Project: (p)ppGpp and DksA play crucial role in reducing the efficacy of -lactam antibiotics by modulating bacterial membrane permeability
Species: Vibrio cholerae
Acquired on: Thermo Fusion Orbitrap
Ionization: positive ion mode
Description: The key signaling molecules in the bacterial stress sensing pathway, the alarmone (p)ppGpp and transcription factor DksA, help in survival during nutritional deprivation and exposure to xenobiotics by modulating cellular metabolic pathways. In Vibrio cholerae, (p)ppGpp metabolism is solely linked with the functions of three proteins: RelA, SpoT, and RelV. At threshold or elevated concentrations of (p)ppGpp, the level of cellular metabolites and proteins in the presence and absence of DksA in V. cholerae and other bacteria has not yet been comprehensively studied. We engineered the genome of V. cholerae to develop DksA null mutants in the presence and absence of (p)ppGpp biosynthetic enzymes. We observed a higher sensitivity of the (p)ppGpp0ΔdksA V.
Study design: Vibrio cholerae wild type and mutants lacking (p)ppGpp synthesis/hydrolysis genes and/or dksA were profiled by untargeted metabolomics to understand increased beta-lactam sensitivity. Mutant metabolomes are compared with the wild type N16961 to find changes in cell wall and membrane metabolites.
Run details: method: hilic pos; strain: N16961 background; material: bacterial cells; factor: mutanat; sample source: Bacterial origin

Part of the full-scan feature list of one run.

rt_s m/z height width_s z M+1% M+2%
496 334.790 8.1e3 69 - - -
496 442.655 7.6e3 92 - - -
496 572.677 5.6e3 80 - - -
498 228.818 1.2e4 435 - - -
498 346.740 8.8e3 147 - - -
500 195.123 8.1e3 55 - - -
500 172.153 7.4e3 140 - - -
500 404.699 6.4e3 50 - - -
500 438.897 5.7e3 57 - - -
500 380.673 5.4e3 122 - - -
502 116.071 1.3e4 44 - - -
502 270.810 1.2e4 113 - - -
502 221.154 5.2e3 67 - - -
503 255.243 7.3e3 136 - - -
503 308.784 5.7e3 94 - - -
503 306.740 5.4e3 183 - - -
505 128.107 5.3e3 9 - - -
505 306.272 5.3e3 129 - - -
505 104.079 5.2e3 60 - - -
507 226.821 1.8e4 376 - - -
507 372.746 1.1e4 43 - - -
507 133.097 9.2e3 18 - - -
507 406.744 6.9e3 41 - - -
507 125.107 6.7e3 113 - - -
507 454.605 5.4e3 19 - - -
507 596.704 5.3e3 126 - - -
509 89.107 3.0e4 154 - - -
509 336.949 8.8e3 35 - - -
509 362.707 5.3e3 53 - - -
509 608.636 5.1e3 19 - - -
510 130.086 3.8e4 14 - - -
510 174.896 2.9e4 165 - - -
510 394.290 1.3e4 160 - - -
510 280.983 1.0e4 12 - - -
510 99.092 9.6e3 14 - - -
510 115.087 7.5e3 55 - - -
510 207.051 6.2e3 9 - - -
510 223.025 6.0e3 9 - - -
510 416.915 5.9e3 106 - - -
510 129.102 5.9e3 64 - - -
510 354.916 5.4e3 9 - - -
510 312.762 5.3e3 241 - - -
512 102.091 4.0e4 18 - - -
512 84.081 2.5e4 16 - - -
512 128.071 1.2e4 16 - - -
512 296.957 9.1e3 11 - - -
512 684.203 6.6e3 280 - - -
514 112.087 9.4e3 16 - - -
514 145.134 6.5e3 34 - - -
514 248.186 5.4e3 62 - - -
516 191.139 1.7e4 16 - - -
516 213.075 8.6e3 14 - - -
516 289.141 5.7e3 89 - - -
516 146.092 5.6e3 16 - - -
516 140.115 5.3e3 126 - - -
518 130.098 5.2e4 12 - - -
518 127.098 2.1e4 18 - - -
518 70.065 8.5e3 21 - - -
518 174.113 5.1e3 30 - - -
518 530.679 5.0e3 35 - - -
519 331.045 5.6e3 28 - - -
521 298.993 7.1e3 144 - - -
521 252.863 5.0e3 110 - - -
521 482.656 5.0e3 60 - - -
525 122.081 5.5e4 191 - - -
525 113.071 5.8e3 119 - - -
526 72.081 4.7e4 129 - - -
526 212.852 3.3e4 209 - - -
526 195.123 7.9e3 20 - - -
526 115.050 5.4e3 119 - - -
528 484.254 5.9e3 179 - - -
530 392.749 5.4e3 34 - - -
530 532.562 5.2e3 50 - - -
532 360.709 6.3e3 190 - - -
532 374.744 6.2e3 227 - - -
532 134.063 6.2e3 83 - - -
532 468.679 5.5e3 35 - - -
534 366.731 8.2e3 183 - - -
535 214.850 8.5e3 103 - - -
535 222.112 7.0e3 60 - - -
535 392.652 6.2e3 97 - - -
535 176.894 5.0e3 57 - - -
537 458.629 7.3e3 41 - - -
537 520.629 6.0e3 34 - - -
539 456.632 5.7e3 34 - - -
539 608.635 5.3e3 30 - - -
541 195.122 7.5e3 23 - - -
541 98.071 6.7e3 398 - - -
542 558.585 5.7e3 103 - - -
544 71.086 1.6e4 325 - - -
544 185.154 5.3e3 44 - - -
546 376.788 5.4e3 39 - - -
548 360.717 8.3e3 117 - - -
548 203.081 7.3e3 14 - - -
548 510.677 5.8e3 280 - - -
549 382.699 1.3e4 165 - - -
549 172.851 6.2e3 220 - - -
551 165.051 2.6e4 608 - - -
551 436.647 7.0e3 83 - - -
551 420.673 6.2e3 188 - - -
553 297.229 1.4e4 16 - - -
553 306.264 5.6e3 144 - - -
553 362.707 5.6e3 60 - - -
555 328.736 5.8e3 96 - - -
555 460.626 5.6e3 152 - - -
557 195.123 8.7e3 25 - - -
558 132.102 1.4e4 261 - - -
558 132.150 5.8e3 144 - - -
560 434.747 6.9e3 181 - - -
560 226.159 5.3e3 96 - - -
562 484.653 7.1e3 229 - - -
564 83.061 1.2e4 119 - - -
564 104.079 5.3e3 44 - - -
565 450.616 5.0e3 44 - - -
569 508.679 6.3e3 236 - - -
571 310.764 1.6e4 419 - - -
578 286.784 1.2e4 195 - - -
578 456.632 5.4e3 48 - - -
583 308.772 8.1e3 248 - - -
583 209.154 5.6e3 167 - - -
583 115.050 5.0e3 44 - - -
585 351.330 5.0e3 83 - - -
587 137.046 1.5e4 310 - - -
587 410.720 7.1e3 293 - - -
587 402.668 7.1e3 201 - - -
587 584.609 6.1e3 126 - - -
588 544.656 5.6e3 197 - - -
588 370.720 5.0e3 41 - - -
590 362.714 8.0e3 225 - - -
592 324.740 1.7e4 304 - - -
592 350.764 1.0e4 288 - - -
592 560.630 6.2e3 108 - - -
594 263.249 1.1e4 48 - - -
594 270.829 7.5e3 73 - - -
594 179.064 5.1e3 18 - - -
594 298.221 5.0e3 11 - - -
596 268.104 6.3e3 692 - - -
596 215.125 6.1e3 34 - - -
596 336.788 5.1e3 37 - - -
597 450.721 6.0e3 199 - - -
597 114.066 5.6e3 149 - - -
601 235.190 5.4e3 145 - - -
601 134.081 5.2e3 25 - - -
603 94.930 5.8e4 172 - - -
603 195.123 9.2e3 50 - - -
603 442.655 5.2e3 41 - - -
604 181.028 4.8e4 177 - - -
604 452.322 6.6e3 16 - - -
604 510.580 5.2e3 18 - - -
606 334.809 6.5e3 28 - - -
608 250.808 1.8e4 475 - - -
613 248.781 7.6e3 149 - - -
615 288.782 8.0e3 232 - - -
620 386.694 7.7e3 287 - - -
620 251.981 6.2e3 186 - - -
622 364.733 9.3e3 263 - - -
622 372.319 5.8e3 186 - - -
624 149.023 3.8e4 186 - - -
627 232.842 1.2e4 249 - - -
627 195.123 8.6e3 35 - - -
627 388.720 6.7e3 62 - - -
629 263.249 7.7e3 19 - - -
629 610.633 6.7e3 83 - - -
631 392.652 6.2e3 32 - - -
631 200.184 5.9e3 161 - - -
633 384.696 1.6e4 273 - - -
633 257.248 9.0e3 73 - - -
633 596.703 5.7e3 82 - - -
633 562.627 5.6e3 105 - - -
634 546.653 6.5e3 233 - - -
634 482.655 5.9e3 192 - - -
634 408.741 5.5e3 241 - - -
636 276.832 8.0e3 428 - - -
638 175.133 1.2e4 138 - - -
638 136.076 5.9e3 223 - - -
638 392.288 5.0e3 39 - - -
640 94.930 5.6e4 185 - - -
640 179.128 5.2e3 35 - - -
643 572.677 6.6e3 110 - - -
643 684.565 5.7e3 60 - - -
643 129.102 5.6e3 129 - - -
645 195.123 8.5e3 27 - - -
645 424.697 7.6e3 165 - - -
645 532.562 6.2e3 60 - - -
647 178.873 3.8e4 660 - - -
647 306.774 1.5e4 348 - - -
647 263.249 9.4e3 18 - - -
649 122.081 5.1e4 25 - - -
649 380.707 6.7e3 82 - - -
650 376.788 5.7e3 341 - - -
650 382.705 5.3e3 25 - - -
652 104.079 5.5e3 229 - - -
654 536.603 5.5e3 87 - - -
654 390.660 5.4e3 229 - - -
656 534.559 5.2e3 14 - - -
658 234.243 5.5e3 16 - - -
659 203.086 9.8e3 16 - - -
659 538.163 5.5e3 7 - - -
659 351.330 5.5e3 32 - - -
659 212.842 5.4e3 14 - - -
659 169.122 5.3e3 64 - - -
659 336.788 5.0e3 12 - - -
659 398.644 5.0e3 167 - - -
661 203.081 9.4e3 16 - - -
665 376.683 9.2e3 286 - - -
666 414.618 6.0e3 48 - - -
668 269.248 5.7e3 96 - - -
670 426.694 8.2e3 311 - - -
670 488.551 5.1e3 55 - - -
672 360.709 5.7e3 68 - - -
681 316.786 5.3e3 69 - - -
682 608.635 5.9e3 18 - - -
682 179.128 5.6e3 57 - - -
682 421.322 5.3e3 82 - - -
684 378.681 5.5e3 128 - - -
686 374.686 7.7e3 255 - - -
686 174.112 5.0e3 46 - - -
688 584.609 5.5e3 135 - - -
690 139.148 1.3e4 710 - - -
690 392.658 6.5e3 351 - - -
691 158.096 6.9e3 23 - - -
695 324.712 5.1e3 43 - - -
697 314.788 1.1e4 300 - - -
697 195.123 7.3e3 41 - - -
697 328.736 5.9e3 48 - - -
697 150.027 5.4e3 115 - - -
697 132.150 5.1e3 41 - - -
697 544.656 5.1e3 133 - - -
699 537.166 7.8e3 108 - - -
702 276.253 6.9e3 62 - - -
702 299.258 5.4e3 25 - - -
704 634.659 5.2e3 18 - - -
706 175.133 1.1e4 69 - - -
707 558.585 6.3e3 153 - - -
707 562.627 6.0e3 227 - - -
709 372.319 6.1e3 417 - - -
711 408.723 7.2e3 34 - - -
711 229.143 5.0e3 32 - - -
714 484.556 5.9e3 257 - - -
716 460.626 5.4e3 9 - - -
718 176.093 7.1e3 89 - - -
722 315.212 5.0e3 62 - - -
723 474.603 5.1e3 91 - - -
723 351.330 5.0e3 83 - - -
725 129.102 5.0e3 43 - - -
730 102.055 6.8e3 82 - - -
730 611.185 5.5e3 146 - - -
730 137.107 5.4e3 53 - - -
730 188.128 5.0e3 71 - - -
734 252.805 9.1e3 311 - - -
736 392.652 6.4e3 192 - - -
738 610.633 6.5e3 78 - - -
739 162.076 5.1e3 21 - - -
743 684.203 5.8e3 213 - - -
745 468.582 6.5e3 27 - - -
746 320.316 5.5e3 64 - - -
748 263.249 1.0e4 151 - - -
748 195.123 9.4e3 18 - - -
750 181.028 5.6e4 335 - - -
750 175.133 1.1e4 14 - - -
752 136.076 7.1e3 132 - - -
752 596.704 5.1e3 48 - - -
753 132.150 5.9e3 312 - - -
753 310.820 5.1e3 132 - - -
755 195.123 7.9e3 11 - - -
755 429.089 5.3e3 30 - - -
761 450.721 5.2e3 105 - - -
762 175.133 1.3e4 57 - - -
762 87.044 5.2e3 23 - - -
762 197.154 5.0e3 78 - - -
764 588.651 5.1e3 69 - - -
766 195.123 9.2e3 14 - - -
766 306.264 6.9e3 291 - - -
766 101.096 6.8e3 217 - - -
773 310.310 5.0e3 66 - - -
775 572.677 6.1e3 108 - - -
777 203.081 1.2e4 215 - - -
778 96.928 1.1e4 809 - - -
780 460.626 6.6e3 107 - - -
780 414.618 6.2e3 53 - - -
784 203.085 1.1e4 149 - - -
784 684.565 5.9e3 27 - - -
785 209.154 5.3e3 112 - - -
787 294.291 5.6e3 57 - - -
791 223.169 6.6e3 16 - - -
791 246.790 5.7e3 403 - - -
791 151.112 5.0e3 66 - - -
796 284.805 5.1e3 27 - - -
796 87.044 5.0e3 30 - - -
798 71.086 1.3e4 130 - - -
798 195.123 8.8e3 13 - - -
798 611.185 5.8e3 36 - - -
800 188.825 1.2e4 497 - - -
802 315.212 5.3e3 128 - - -
802 350.896 5.1e3 45 - - -
807 195.122 8.4e3 12 - - -
807 560.630 5.5e3 75 - - -
810 153.091 5.2e3 48 - - -
810 564.625 5.0e3 27 - - -
816 175.133 9.1e3 11 - - -
819 195.123 8.6e3 12 - - -
825 294.790 5.1e3 60 - - -
830 278.956 7.8e3 298 - - -
832 94.930 5.2e4 62 - - -
834 421.322 6.5e3 172 - - -
834 207.174 5.9e3 76 - - -
835 416.215 5.3e3 57 - - -
837 146.165 1.4e4 605 - - -
837 270.885 6.7e3 362 - - -
839 274.246 6.1e3 215 - - -
839 588.651 5.9e3 112 - - -
841 195.123 1.0e4 12 - - -
841 134.063 6.3e3 389 - - -
841 125.107 6.2e3 140 - - -
841 558.585 5.2e3 12 - - -
842 175.133 1.0e4 59 - - -
842 263.249 9.2e3 59 - - -
842 122.089 6.4e3 405 - - -
842 392.906 5.5e3 21 - - -
846 328.736 5.6e3 300 - - -
849 408.626 5.6e3 99 - - -
851 176.093 5.8e3 64 - - -
853 298.221 5.2e3 43 - - -
855 144.066 5.1e3 103 - - -
857 195.123 8.8e3 14 - - -
857 374.744 5.0e3 96 - - -
862 360.709 5.1e3 156 - - -
865 84.045 5.1e3 57 - - -
865 129.102 5.0e3 32 - - -
869 118.069 5.1e3 192 - - -
873 195.123 8.6e3 11 - - -
873 174.112 5.6e3 82 - - -
873 538.163 5.3e3 51 - - -
874 274.827 6.5e3 92 - - -
876 199.133 5.7e3 14 - - -
878 611.185 5.4e3 82 - - -
878 558.585 5.4e3 23 - - -
878 166.052 5.3e3 30 - - -
885 290.277 7.7e3 472 - - -
885 195.123 7.6e3 18 - - -
885 122.089 7.3e3 110 - - -
885 444.405 6.4e3 382 - - -
885 115.088 5.2e3 165 - - -
885 320.840 5.2e3 50 - - -
887 310.820 5.7e3 152 - - -
888 368.862 6.5e3 310 - - -
890 263.249 7.9e3 23 - - -
890 124.024 7.6e3 64 - - -
896 90.055 9.8e3 337 - - -
896 282.279 5.9e3 110 - - -
897 584.609 6.1e3 76 - - -
899 94.930 5.2e4 64 - - -
899 136.105 1.2e4 738 - - -
899 457.272 7.3e3 272 - - -
901 406.744 6.1e3 126 - - -
901 266.839 6.0e3 73 - - -
904 79.021 2.5e4 243 - - -
904 151.112 5.4e3 158 - - -
906 196.952 1.4e4 488 - - -
906 71.086 1.4e4 303 - - -
910 141.005 6.7e3 192 - - -
910 351.330 5.1e3 11 - - -
917 153.091 5.0e3 73 - - -
919 195.123 1.1e4 35 - - -
920 352.762 7.0e3 140 - - -
920 408.626 5.2e3 51 - - -
920 588.651 5.0e3 60 - - -
922 263.249 7.9e3 16 - - -
926 376.788 5.5e3 7 - - -
927 195.123 7.6e3 11 - - -
927 239.149 5.3e3 14 - - -
927 98.071 5.2e3 35 - - -
931 284.805 5.0e3 21 - - -
933 199.039 1.4e4 410 - - -
933 269.248 6.8e3 99 - - -
935 174.160 8.0e3 43 - - -
938 289.274 3.1e4 758 - - -
943 286.238 7.4e3 337 - - -
943 294.291 5.4e3 28 - - -
943 466.149 5.4e3 27 - - -
945 414.618 5.5e3 34 - - -
949 263.249 7.9e3 37 - - -
951 94.930 5.2e4 145 - - -
952 118.094 7.2e3 179 - - -
952 473.265 5.1e3 99 - - -
954 181.122 5.0e3 55 - - -
961 126.055 6.6e3 101 - - -
968 195.123 9.6e3 27 - - -
970 334.865 5.7e3 136 - - -
972 103.075 6.9e4 530 - - -
972 160.046 5.8e3 73 - - -
974 141.164 1.9e4 747 - - -
974 219.174 6.5e3 174 - - -
974 280.276 5.4e3 30 - - -
977 116.017 1.2e4 236 - - -
977 466.148 5.7e3 28 - - -
979 110.060 5.3e3 74 - - -
984 84.045 5.6e3 85 - - -
986 195.123 1.1e4 28 - - -
986 129.102 6.9e3 103 - - -
